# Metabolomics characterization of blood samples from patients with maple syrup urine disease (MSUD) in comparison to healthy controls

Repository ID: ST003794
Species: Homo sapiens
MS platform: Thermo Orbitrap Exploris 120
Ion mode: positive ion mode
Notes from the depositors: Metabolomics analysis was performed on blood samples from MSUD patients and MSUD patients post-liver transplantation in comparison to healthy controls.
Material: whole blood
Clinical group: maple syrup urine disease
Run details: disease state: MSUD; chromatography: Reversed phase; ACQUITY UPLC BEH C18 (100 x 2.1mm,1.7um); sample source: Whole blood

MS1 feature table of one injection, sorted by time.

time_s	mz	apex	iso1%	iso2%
79	162.0584	2.1e5	-	-
79	448.2905	1.9e5	-	-
79	361.2222	1.5e5	-	-
79	145.0318	2.5e5	-	-
80	535.3311	2.2e5	-	-
80	234.0650	1.4e5	-	-
80	176.0376	1.9e5	-	-
80	362.9853	1.7e5	-	-
80	478.1073	1.6e5	-	-
80	277.0243	1.6e5	-	-
81	154.0839	3.9e5	-	-
81	234.0271	1.6e5	-	-
81	319.1163	1.4e5	-	-
81	534.3276	6.3e5	-	-
81	216.0544	2.0e5	-	-
81	362.1136	1.6e5	-	-
81	474.3062	1.6e5	-	-
81	135.1095	1.3e5	-	-
81	263.1966	2.2e5	-	-
81	284.0894	1.9e5	-	-
81	398.0613	9.8e5	10	-
81	480.1491	8.9e5	18	-
81	472.0981	6.3e5	-	-
81	608.1993	2.4e5	32	-
81	432.2383	2.2e5	32	-
81	347.1489	1.3e5	-	-
82	477.1042	5.5e5	-	-
82	311.1239	4.2e5	-	-
82	260.1969	1.4e5	-	-
82	329.0963	3.1e5	-	-
82	79.0179	9.4e5	-	-
82	249.0295	2.5e5	-	-
82	447.2028	1.7e5	-	-
82	286.1578	1.2e5	-	-
83	364.0654	1.3e5	-	-
83	174.1125	1.2e5	-	-
83	202.0712	3.8e5	-	-
84	450.9728	1.5e5	-	-
84	262.1286	1.8e5	-	-
84	333.5390	1.5e5	-	-
